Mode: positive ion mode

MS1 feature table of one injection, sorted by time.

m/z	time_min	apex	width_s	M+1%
814.916	2.69	2.0e4	2	84
556.265	2.69	2.0e4	2	88
537.612	2.69	1.2e4	2	-
672.352	2.69	9.1e3	2	61
215.125	2.69	9.0e3	4	-
568.915	2.69	5.7e3	2	73
538.283	2.69	5.3e3	2	-
426.940	2.69	5.0e3	2	-
578.317	2.69	4.7e3	2	-
427.189	2.69	4.6e3	3	-
550.937	2.69	4.5e3	2	88
833.889	2.69	4.5e3	2	81
409.219	2.69	4.4e3	2	-
628.839	2.69	4.1e3	2	74
270.464	2.69	3.9e3	2	-
417.700	2.69	2.6e4	3	26
446.236	2.69	1.8e4	2	18
617.363	2.69	1.3e4	2	30
409.724	2.69	5.6e3	2	-
413.706	2.69	4.4e3	2	61
328.159	2.69	4.2e3	2	-
413.455	2.69	4.2e3	2	82
246.170	2.70	1.7e4	2	-
552.269	2.70	3.9e3	2	-
575.300	2.70	3.7e3	2	99
328.659	2.70	3.7e3	3	-
147.091	2.70	1.4e4	4	-
373.840	2.70	9.5e3	3	69
393.757	2.70	9.4e3	2	44
437.865	2.70	7.6e3	2	-
407.186	2.70	5.9e3	2	-
330.203	2.70	4.9e3	2	-
167.549	2.70	4.8e3	47	-
758.981	2.70	4.0e3	2	-
279.092	2.71	7.7e3	11	-
758.970	2.71	3.6e3	3	-
272.933	2.72	8.2e3	14	-
465.921	2.72	7.2e3	2	-
583.700	2.72	5.2e3	2	-
512.262	2.72	4.8e3	3	-
583.901	2.72	4.7e3	3	-
521.249	2.72	4.5e3	2	-
698.877	2.72	4.0e3	2	-
486.422	2.72	3.7e3	2	118
511.758	2.72	2.3e4	2	-
511.507	2.72	2.0e4	2	63
573.304	2.72	1.4e4	2	59
457.783	2.72	5.3e3	2	-
520.997	2.72	4.7e3	2	74
416.997	2.72	4.0e3	2	-
524.612	2.72	3.7e3	2	69
681.675	2.73	1.2e4	3	115
491.934	2.73	6.1e3	3	77
428.181	2.73	3.6e3	2	64
394.878	2.73	1.5e4	1	58
622.801	2.73	1.2e4	2	67
591.809	2.73	5.9e3	3	-
701.336	2.74	3.8e3	2	55
447.567	2.74	1.8e4	2	61
447.897	2.74	1.2e4	3	41
400.583	2.74	1.1e4	2	69
670.842	2.74	5.2e3	2	77
255.945	2.75	1.2e4	3	-
460.217	2.75	4.3e3	2	60
405.496	2.75	3.9e3	2	-
413.881	2.75	3.7e3	2	-
300.200	2.75	1.6e4	2	39
415.254	2.75	1.3e4	1	-
263.138	2.75	1.1e4	3	-
365.867	2.75	7.5e3	1	60
548.292	2.75	6.8e3	3	-
343.877	2.75	4.4e3	2	-
588.265	2.75	4.3e3	3	61
465.253	2.75	4.3e3	2	53
343.538	2.76	8.0e3	2	-
218.151	2.76	6.2e3	9	-
360.235	2.76	6.1e3	2	-
418.554	2.76	4.2e3	2	-
453.210	2.76	3.8e3	2	-
525.869	2.76	9.7e3	2	-
526.069	2.76	8.3e3	2	-
525.667	2.76	7.4e3	2	-
657.083	2.76	6.4e3	2	-
582.622	2.76	4.2e3	2	-
416.202	2.77	6.6e3	2	-
526.267	2.77	4.8e3	2	-
656.829	2.77	4.3e3	2	119
536.799	2.77	4.2e3	2	-
582.280	2.77	3.5e3	2	-
507.939	2.77	3.5e3	2	64
248.220	2.78	1.5e4	2	-
544.628	2.78	8.4e3	2	83
343.131	2.78	7.8e3	3	-
356.684	2.78	5.7e3	2	-
793.445	2.78	3.7e3	1	53
680.353	2.78	3.7e3	3	35
442.929	2.78	1.1e4	2	53
521.160	2.78	6.7e3	2	-
663.883	2.78	5.2e3	2	-
257.975	2.78	4.9e3	14	-
882.565	2.78	4.2e3	3	49
369.855	2.78	4.2e3	2	-
554.284	2.78	3.8e3	1	-
554.028	2.78	3.5e3	2	-
441.786	2.79	6.0e3	2	51
535.174	2.79	5.9e3	2	-
375.221	2.79	4.0e3	2	-
501.293	2.80	8.2e3	2	23
232.930	2.80	6.1e3	2	-
590.038	2.80	5.8e3	2	40
245.135	2.80	5.4e3	2	-
451.211	2.80	5.2e3	2	-
589.786	2.80	4.8e3	3	-
597.305	2.80	4.7e3	3	41
501.785	2.80	4.6e3	2	-
664.394	2.80	4.0e3	3	-
446.262	2.80	3.5e3	3	-
292.086	2.80	2.6e4	2	15
330.042	2.80	2.1e4	2	14
462.256	2.80	1.9e4	2	-
447.600	2.80	1.0e4	2	78
274.073	2.80	8.7e3	2	-
176.070	2.80	8.7e3	2	-
530.754	2.80	6.3e3	2	65
670.892	2.80	4.8e3	2	-
443.938	2.80	4.4e3	2	-
590.278	2.80	3.8e3	3	-
463.252	2.80	3.8e3	2	-
443.268	2.81	1.8e4	2	-
274.077	2.81	7.5e3	3	-
250.605	2.81	4.8e3	2	-
578.307	2.82	1.9e4	2	105
434.232	2.82	9.3e3	2	-
433.985	2.82	8.6e3	3	59
429.483	2.82	4.7e3	2	49
405.687	2.82	4.5e3	3	41
429.730	2.82	4.4e3	3	37
771.424	2.82	4.2e3	2	-
215.092	2.82	4.5e3	6	-
469.258	2.82	3.9e3	2	-
521.780	2.83	5.5e3	2	46
446.730	2.83	3.9e3	2	-
498.946	2.83	1.5e4	2	79
353.220	2.83	7.9e3	2	42
459.280	2.83	7.0e3	2	-
747.915	2.83	6.6e3	2	-
748.407	2.83	5.9e3	2	18
682.364	2.83	3.9e3	2	-
705.429	2.84	9.3e3	2	52
511.595	2.84	4.9e3	3	-
388.008	2.84	4.7e3	3	-
471.943	2.84	4.7e3	2	82
335.462	2.84	4.0e3	3	-
316.490	2.84	3.8e3	3	-
431.997	2.85	2.1e4	3	18
597.991	2.85	1.2e4	3	23
375.138	2.85	8.9e3	2	-
299.494	2.85	7.5e3	3	39
215.047	2.85	5.6e3	1	-
459.998	2.85	4.6e3	4	24
316.485	2.85	3.6e3	3	-
308.480	2.85	1.0e4	3	26
177.949	2.85	4.7e3	2	-
389.355	2.86	6.2e3	2	-
634.327	2.86	3.5e3	3	66
554.263	2.86	9.0e3	2	79
333.798	2.86	7.8e3	2	53
469.750	2.87	2.2e4	2	-
500.193	2.87	1.1e4	2	54
961.426	2.87	7.3e3	2	-
629.850	2.87	5.7e3	2	26
501.603	2.87	5.0e3	2	-
481.718	2.87	3.6e3	2	-
469.754	2.87	2.4e4	3	-
469.502	2.87	2.1e4	2	60
804.368	2.87	1.3e4	2	84
322.352	2.87	1.2e4	2	-
322.555	2.87	1.2e4	2	-
625.664	2.87	1.1e4	2	98
398.693	2.87	9.6e3	2	58
403.438	2.87	8.8e3	3	-
796.382	2.87	8.8e3	2	75
442.559	2.87	7.5e3	2	74
663.331	2.87	7.0e3	1	53
823.339	2.87	6.8e3	2	74
322.754	2.87	5.8e3	2	-
470.254	2.87	5.5e3	3	-
815.350	2.87	5.2e3	2	95
412.679	2.87	4.3e3	3	-
406.684	2.87	4.2e3	2	-
408.433	2.87	3.8e3	2	-
479.239	2.87	3.7e3	2	-
478.986	2.87	3.5e3	2	-
408.185	2.87	3.5e3	2	-
539.778	2.88	2.1e4	2	49
521.037	2.88	1.4e4	2	-
531.794	2.88	1.3e4	2	62
549.232	2.88	1.1e4	2	85
531.254	2.88	9.9e3	2	100
886.523	2.88	9.7e3	2	45
398.946	2.88	8.5e3	2	-
412.430	2.88	8.2e3	2	-
558.750	2.88	5.6e3	2	53
543.902	2.88	5.5e3	2	92
550.767	2.88	5.3e3	3	57
698.369	2.88	5.0e3	3	45
549.905	2.88	4.8e3	2	-
487.562	2.88	4.8e3	2	69
540.784	2.88	4.6e3	3	-
372.835	2.88	4.0e3	3	-
580.828	2.88	3.7e3	2	-
354.863	2.88	3.7e3	2	75
495.238	2.88	3.5e3	2	-
339.211	2.89	4.2e3	2	75
452.277	2.89	3.8e3	2	-
562.625	2.89	5.3e3	2	104
279.096	2.90	7.2e3	2	-
712.377	2.90	4.7e3	2	69
769.891	2.90	4.2e3	2	89
513.597	2.90	6.9e3	2	-
118.064	2.90	5.9e3	5	-
407.458	2.90	3.6e3	2	-
503.304	2.91	4.5e3	2	-
553.330	2.91	4.5e3	2	63
445.008	2.91	3.6e3	2	-
525.287	2.91	2.6e4	2	20
423.257	2.91	4.8e3	2	-
334.223	2.91	4.7e3	2	-
236.999	2.92	5.0e3	5	-
612.512	2.92	3.6e3	2	-
583.797	2.92	9.5e3	3	-
572.813	2.92	6.5e3	2	45
218.148	2.92	6.4e3	3	-
583.551	2.92	5.2e3	4	116
394.863	2.92	4.6e3	2	-
331.650	2.92	3.9e3	2	41
471.261	2.93	2.3e4	2	-
471.010	2.93	2.0e4	2	54
627.675	2.93	8.7e3	2	106
487.390	2.93	2.1e4	2	27
389.198	2.93	7.9e3	2	59
304.211	2.93	5.8e3	2	-
218.151	2.93	5.8e3	3	-
583.288	2.93	5.0e3	3	-
471.761	2.93	4.9e3	3	-
239.966	2.94	7.4e3	64	18
532.620	2.94	6.6e3	2	88
634.074	2.94	4.7e3	2	-
396.708	2.94	3.9e3	2	-
610.848	2.94	4.5e3	2	-
671.815	2.95	2.0e4	2	70
433.970	2.95	9.5e3	2	55
400.242	2.95	8.2e3	1	61
345.900	2.95	8.1e3	2	38
346.150	2.95	6.2e3	2	-
514.805	2.95	3.8e3	2	57
599.839	2.95	2.1e4	2	66
571.325	2.95	1.8e4	4	54
460.860	2.95	1.1e4	2	75
434.221	2.95	9.0e3	3	-
563.274	2.95	6.8e3	3	-
412.878	2.95	6.0e3	2	-
237.002	2.95	4.9e3	3	-
690.786	2.95	3.8e3	2	91
563.783	2.95	3.7e3	2	-
571.332	2.96	1.7e4	3	59
529.817	2.96	1.1e4	1	-
235.175	2.96	1.0e4	2	35
487.353	2.96	9.2e3	1	33
358.271	2.96	8.4e3	1	22
400.285	2.96	5.8e3	1	31
441.511	2.97	7.5e3	2	53
441.762	2.97	5.6e3	2	-
588.345	2.97	4.6e3	2	111
569.314	2.97	1.9e4	2	23
606.846	2.97	1.5e4	2	60
417.548	2.97	3.6e3	2	64
381.845	2.98	6.8e3	2	56
648.333	2.98	9.0e3	2	29
705.846	2.98	6.6e3	2	66
276.126	2.98	4.9e3	2	-
578.622	2.98	4.5e3	5	61
459.982	2.99	2.4e4	2	-
437.252	2.99	1.6e4	3	33
468.718	2.99	1.5e4	2	63
468.968	2.99	1.4e4	2	-
563.168	2.99	1.3e4	2	26
624.619	2.99	8.1e3	2	107
405.526	2.99	6.6e3	2	58
523.933	2.99	6.5e3	3	-
444.230	2.99	5.8e3	2	-
648.844	2.99	5.4e3	3	-
917.450	2.99	5.3e3	1	99
375.178	2.99	5.3e3	3	-
437.759	2.99	5.1e3	3	45
375.376	2.99	4.8e3	2	-
441.294	2.99	3.9e3	2	-
664.664	3.00	1.0e4	3	107
183.184	3.00	7.2e3	3	-
436.914	3.00	4.9e3	2	-
432.222	3.00	4.4e3	2	-
654.865	3.00	4.1e3	2	-
508.241	3.00	3.5e3	2	-
436.758	3.01	9.3e3	3	-
272.933	3.01	8.6e3	5	-
541.570	3.01	3.5e3	2	-
316.054	3.02	2.0e4	2	-
198.939	3.02	1.9e4	1	-
188.918	3.02	1.2e4	2	-
100.111	3.02	6.6e3	2	-
257.979	3.02	4.5e3	3	-
352.836	3.02	3.9e3	2	-
425.202	3.03	6.5e3	2	43
566.602	3.03	6.4e3	2	-
608.386	3.04	2.5e4	2	27
613.340	3.04	1.2e4	2	28
830.418	3.04	7.8e3	2	88
425.454	3.04	5.9e3	2	-
547.768	3.04	5.4e3	2	95
236.999	3.04	5.2e3	3	-
497.577	3.04	4.8e3	2	79
567.269	3.04	4.1e3	2	-
407.915	3.04	3.5e3	2	71
400.194	3.04	3.6e3	3	-
274.137	3.05	7.6e3	3	40
218.974	3.05	4.7e3	5	-
520.268	3.06	1.0e4	2	96
539.795	3.06	3.8e3	3	77
634.071	3.06	3.6e3	3	-
540.042	3.06	4.7e3	2	-
633.823	3.07	5.0e3	3	54
721.348	3.08	1.4e4	2	73
493.881	3.08	8.7e3	2	78
370.917	3.08	6.0e3	2	-
817.933	3.08	5.8e3	2	78
237.002	3.08	4.6e3	3	-
662.813	3.08	4.4e3	3	73
588.872	3.08	3.6e3	2	71
443.769	3.08	3.4e3	2	64
627.648	3.08	9.6e3	3	71
558.276	3.08	8.7e3	1	86
370.665	3.08	6.8e3	2	-
569.639	3.08	4.0e3	2	72
556.990	3.09	1.3e4	2	87
272.936	3.09	8.3e3	3	-
627.640	3.09	6.6e3	3	-
427.482	3.09	4.1e3	2	44
326.066	3.09	3.5e3	2	-
652.412	3.09	1.7e4	2	30
657.364	3.09	8.3e3	2	35
423.569	3.10	4.8e3	2	-
590.822	3.10	1.1e4	2	-
218.151	3.10	5.9e3	7	-
486.584	3.10	4.4e3	2	85
651.324	3.11	1.9e4	2	95
498.238	3.11	4.6e3	2	-
498.483	3.11	4.5e3	2	-
442.757	3.11	3.5e3	3	58
243.206	3.11	1.5e4	3	-
548.054	3.11	5.8e3	2	-
547.805	3.11	4.4e3	3	-
663.969	3.11	4.1e3	2	95
218.977	3.12	4.2e3	2	-
463.215	3.12	3.6e3	2	-
940.512	3.12	2.7e4	2	47
481.749	3.12	1.3e4	2	66
471.485	3.12	8.0e3	2	-
500.725	3.12	6.7e3	2	56
321.501	3.12	5.6e3	2	63
962.490	3.12	4.7e3	2	53
503.734	3.12	4.4e3	2	73
793.442	3.13	8.0e3	2	43
367.108	3.13	5.8e3	2	-
675.633	3.13	5.5e3	2	76
737.655	3.13	5.0e3	2	102
456.758	3.13	4.7e3	2	-
129.978	3.13	4.5e3	94	-
912.504	3.13	1.3e4	2	46
475.729	3.13	1.2e4	2	53
317.491	3.13	8.2e3	3	49
467.746	3.13	5.9e3	3	51
567.275	3.13	5.6e3	3	32
520.266	3.13	4.3e3	2	48
521.278	3.13	3.6e3	2	-
713.686	3.14	2.4e4	2	115
273.166	3.14	1.4e4	4	-
696.436	3.14	1.2e4	2	28
713.424	3.14	6.6e3	2	-
545.256	3.14	6.4e3	2	35
701.390	3.14	5.5e3	2	-
726.668	3.14	4.6e3	2	-
444.264	3.14	4.2e3	2	-
301.073	3.14	3.5e3	63	-
545.001	3.15	5.1e3	2	90
464.273	3.15	4.2e3	2	37
229.141	3.15	1.6e4	6	-
217.107	3.15	7.7e3	3	-
169.045	3.15	3.9e3	48	-
464.019	3.15	3.6e3	2	-
716.383	3.15	3.5e3	3	-
